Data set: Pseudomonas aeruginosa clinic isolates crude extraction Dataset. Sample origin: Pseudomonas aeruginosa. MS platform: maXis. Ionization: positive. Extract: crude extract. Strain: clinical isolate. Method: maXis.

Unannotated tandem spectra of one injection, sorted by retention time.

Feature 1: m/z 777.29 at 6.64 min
228.86 | 108,
405.99 | 123,
418.79 | 123,
420.35 | 115,
421.03 | 999,
422.03 | 261,
424.02 | 137,
439.04 | 214,
463.08 | 297,
464.08 | 114,
465.08 | 261,
515.07 | 160,
591.71 | 105,
676.33 | 105

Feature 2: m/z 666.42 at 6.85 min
82.24 | 57,
93.90 | 124,
95.19 | 65,
112.74 | 67,
125.00 | 102,
184.03 | 62,
184.07 | 999,
185.07 | 152,
331.89 | 56,
482.78 | 57,
533.83 | 58,
537.04 | 72,
541.73 | 58,
666.41 | 136

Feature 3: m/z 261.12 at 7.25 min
56.67 | 196,
92.37 | 169,
121.01 | 180,
175.06 | 999,
176.12 | 166,
186.40 | 185,
188.07 | 298,
189.07 | 174,
201.93 | 169,
218.93 | 236,
227.88 | 169,
234.94 | 231,
236.94 | 507,
261.16 | 398

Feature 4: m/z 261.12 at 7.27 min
48.94 | 154,
81.43 | 156,
113.25 | 159,
175.06 | 999,
176.06 | 335,
188.06 | 369,
196.90 | 156,
200.92 | 248,
200.94 | 169,
218.93 | 392,
228.92 | 193,
234.94 | 196,
236.94 | 320,
248.12 | 203

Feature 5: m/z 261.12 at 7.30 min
84.44 | 136,
95.05 | 132,
123.62 | 152,
143.91 | 136,
147.06 | 190,
175.06 | 999,
176.06 | 396,
188.07 | 184,
200.92 | 272,
218.93 | 426,
236.94 | 164,
254.94 | 198,
261.12 | 160,
261.16 | 204

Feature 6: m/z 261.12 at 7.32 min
104.82 | 168,
134.94 | 224,
175.06 | 999,
176.06 | 378,
188.06 | 215,
198.93 | 265,
200.92 | 239,
205.63 | 144,
209.37 | 144,
212.89 | 151,
217.92 | 149,
218.93 | 222,
236.94 | 274,
261.16 | 371

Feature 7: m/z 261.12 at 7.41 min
88.60 | 136,
139.48 | 147,
146.05 | 138,
159.34 | 142,
164.13 | 160,
170.35 | 156,
175.06 | 999,
176.06 | 350,
189.07 | 241,
189.42 | 149,
200.92 | 419,
218.93 | 136,
236.94 | 346,
261.16 | 243

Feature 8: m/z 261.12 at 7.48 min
103.65 | 123,
169.84 | 127,
175.06 | 999,
176.06 | 257,
182.91 | 206,
189.07 | 127,
200.92 | 129,
203.92 | 154,
214.91 | 139,
218.93 | 147,
224.30 | 131,
229.84 | 137,
236.94 | 193,
261.16 | 201

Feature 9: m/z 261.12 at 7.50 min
130.06 | 197,
146.05 | 252,
147.07 | 194,
158.05 | 349,
168.63 | 191,
175.06 | 999,
182.60 | 191,
196.67 | 206,
200.92 | 319,
201.92 | 231,
218.93 | 228,
234.94 | 304,
236.94 | 319,
261.16 | 550

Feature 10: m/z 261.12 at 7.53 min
92.20 | 213,
95.15 | 207,
107.43 | 238,
146.06 | 204,
147.06 | 312,
154.40 | 210,
175.06 | 999,
182.91 | 207,
188.06 | 346,
189.07 | 386,
200.92 | 250,
236.94 | 356,
248.11 | 223,
261.16 | 325

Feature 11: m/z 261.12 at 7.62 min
54.41 | 168,
60.36 | 168,
113.12 | 168,
136.87 | 193,
140.42 | 206,
147.06 | 277,
152.95 | 326,
175.06 | 999,
176.06 | 321,
199.92 | 171,
200.92 | 323,
218.93 | 559,
219.08 | 282,
236.94 | 269

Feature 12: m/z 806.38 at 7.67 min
226.95 | 98,
263.14 | 92,
293.65 | 121,
468.24 | 119,
511.28 | 94,
553.71 | 115,
646.46 | 94,
658.67 | 111,
665.68 | 106,
679.19 | 119,
698.30 | 119,
704.16 | 113,
722.71 | 104,
806.38 | 999
